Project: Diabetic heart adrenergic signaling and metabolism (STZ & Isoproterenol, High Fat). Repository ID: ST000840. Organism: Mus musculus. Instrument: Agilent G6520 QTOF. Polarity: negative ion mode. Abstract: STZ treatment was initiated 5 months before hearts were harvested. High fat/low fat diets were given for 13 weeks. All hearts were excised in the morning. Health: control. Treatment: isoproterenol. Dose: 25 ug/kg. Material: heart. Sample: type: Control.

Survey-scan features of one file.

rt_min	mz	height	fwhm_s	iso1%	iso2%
21.64	369.004	3.0e4	16	13	3
21.64	446.946	1.5e4	11	25	10
21.64	384.977	1.1e4	16	14	11
21.65	176.884	1.5e4	12	-	-
21.65	196.893	6.1e3	13	13	-
21.67	194.894	6.6e4	11	-	-
21.67	134.885	2.8e4	9	-	-
21.67	195.894	1.2e4	11	-	-
21.67	116.921	1.2e4	11	-	-
21.67	136.883	1.0e4	9	14	-
21.67	274.867	5.2e3	12	-	-
21.69	272.869	3.4e4	12	-	-
21.69	273.869	7.4e3	13	-	-
21.69	350.843	7.0e3	13	31	23
21.82	289.053	5.1e4	8	13	3
21.82	271.042	4.4e4	8	12	-
21.87	298.054	4.3e4	8	10	2
21.87	662.130	1.2e4	8	30	15
21.87	330.559	4.7e3	8	33	-
21.90	232.911	1.8e4	16	-	-
21.92	286.897	5.0e3	16	17	52
21.95	205.023	8.8e3	7	-	-
22.00	665.041	4.8e3	9	25	18
22.08	294.978	3.6e4	31	-	-
22.13	295.980	5.5e3	31	-	-
22.17	197.028	8.1e3	28	-	-
22.18	293.981	9.1e3	31	-	-
22.18	193.012	4.6e3	28	-	-
22.22	172.996	6.9e3	29	9	-
22.23	191.008	2.6e5	28	7	-
22.23	111.001	5.4e4	28	7	-
22.25	374.952	5.2e3	33	-	-
22.28	371.956	1.1e4	32	-	-
22.32	372.953	4.6e4	31	21	-
22.37	742.038	8.6e3	10	27	10
22.37	619.994	6.1e3	10	20	7
22.38	411.058	4.8e3	31	22	10
22.40	450.928	6.9e3	33	-	-
22.56	129.010	1.2e4	9	6	-
23.87	426.003	1.5e5	13	13	3
23.87	447.983	1.5e4	14	17	3
23.87	503.976	5.6e3	12	19	-
24.02	338.972	2.0e4	12	6	4
24.47	260.499	8.4e3	13	11	-
24.49	230.517	3.3e4	16	21	-
24.49	292.876	6.3e3	51	-	-
24.49	134.038	5.8e3	15	12	-
24.49	308.993	4.5e3	18	-	-
24.50	484.027	1.8e4	14	18	5
24.52	462.047	1.3e5	14	18	4
24.52	522.010	7.5e3	11	25	11
24.52	500.000	4.4e3	13	19	-
24.54	308.492	1.5e4	16	15	-
24.54	208.523	7.5e3	15	-	-
24.54	346.039	4.3e3	16	-	-
25.18	808.084	7.3e3	12	35	13
25.48	172.947	1.5e4	336	-	-
25.63	336.882	5.6e3	266	29	-
25.68	154.937	1.1e4	335	-	-
25.91	744.053	7.3e3	11	27	-
26.00	426.001	9.6e3	11	17	-
26.16	258.907	7.3e3	355	-	-
26.53	208.922	5.6e3	152	-	-
26.56	286.897	9.4e3	145	-	-
26.56	233.911	4.5e3	146	-	-
26.59	232.911	2.5e4	190	-	-
26.79	59.009	1.0e4	10	-	-
26.79	325.016	8.0e3	14	23	49
26.79	289.041	7.2e3	13	27	-
26.81	211.067	3.0e4	11	20	5
26.81	93.028	2.3e4	11	-	-
26.81	271.085	9.6e3	10	24	-
26.84	565.248	7.7e3	11	33	-
26.89	591.267	4.9e3	12	42	-
26.91	248.959	5.3e3	37	-	-
26.99	285.084	1.3e4	11	24	11
27.06	567.263	9.7e3	10	31	10
27.11	593.279	7.4e3	11	36	15
27.14	265.134	9.6e3	8	14	-
27.16	519.087	1.0e4	22	39	-
27.17	643.293	7.3e3	12	40	16
27.21	619.293	1.2e4	12	39	13
27.21	465.107	8.9e3	15	40	-
27.22	521.085	5.2e3	24	33	22
27.26	279.218	8.1e3	21	23	-
27.27	421.208	1.3e4	9	22	8
27.29	293.163	5.0e3	8	20	-
27.34	325.167	5.2e3	9	25	-
27.39	441.113	6.8e4	16	33	47
27.39	405.137	5.7e4	16	32	14
27.41	255.219	2.3e4	11	17	-
27.42	409.217	5.6e3	15	24	-
27.44	281.233	5.5e3	23	20	-
27.52	595.294	1.2e4	15	34	12
27.61	621.309	1.4e4	16	36	12
27.72	283.249	1.3e4	17	22	-
27.75	515.129	6.4e3	17	-	-
27.79	871.512	7.0e3	52	-	-
27.94	762.478	3.4e4	89	50	-
28.00	847.502	5.6e3	55	-	-
28.17	788.493	3.0e4	113	53	-
28.17	773.501	1.4e4	82	53	-
28.24	790.492	7.5e3	73	39	-
28.27	894.554	1.4e4	147	58	-
28.29	892.571	6.4e3	151	-	-
28.37	600.209	7.6e3	21	47	-
28.38	635.183	4.1e4	27	49	55
28.38	331.251	4.9e3	71	-	-
28.42	599.206	1.5e4	21	-	-
28.47	910.518	5.7e4	55	-	-
28.52	909.515	1.0e5	55	-	-
28.55	911.524	1.9e4	102	-	-
28.68	695.147	5.0e3	41	-	-
29.11	887.521	4.6e4	80	24	-
29.15	912.529	7.0e3	106	-	-
29.21	885.515	3.1e5	83	52	-
29.84	829.251	4.7e3	62	74	72
29.86	793.275	5.5e3	43	71	37
30.01	835.499	5.1e4	81	31	8
30.09	834.496	9.7e4	80	-	-
30.13	856.477	4.4e3	65	-	-
30.27	738.477	6.3e3	95	-	-
30.77	746.483	8.2e4	92	48	-
30.87	765.496	6.0e3	86	-	-
30.95	764.492	1.2e4	91	-	-
30.95	794.521	9.8e3	148	-	-
31.15	714.479	9.5e3	46	-	-
31.17	772.498	4.6e4	64	51	16
31.19	818.557	5.6e3	140	-	-
31.35	740.493	8.2e3	46	52	15
31.35	795.524	5.0e3	151	-	-
31.39	862.519	1.9e4	102	32	-
31.44	861.516	3.6e4	101	-	-
31.45	820.536	1.3e4	185	46	-
31.55	776.497	1.4e4	48	52	-
31.68	868.552	7.7e3	288	-	-
31.70	722.483	1.2e4	45	63	-
31.73	869.572	4.5e3	106	-	-
31.82	871.555	7.9e3	104	-	-
31.90	748.497	2.1e4	59	59	23
31.98	870.553	1.5e4	108	-	-
32.07	775.516	7.9e3	117	-	-
32.31	844.555	1.1e4	101	-	-
32.36	845.558	6.0e3	103	-	-
32.41	846.552	1.9e4	72	-	-
32.45	760.496	5.7e3	83	-	-
32.48	847.555	9.6e3	70	-	-
32.55	822.531	4.6e3	88	-	-
32.58	725.485	4.8e3	76	-	-
32.65	888.533	1.8e4	71	-	-
32.70	887.530	3.3e4	71	-	-
32.71	889.536	6.0e3	69	32	-
32.99	811.500	5.4e3	92	-	-
33.08	628.517	4.3e3	162	-	-
33.11	810.497	1.0e4	97	-	-
33.28	899.530	5.9e3	82	-	-
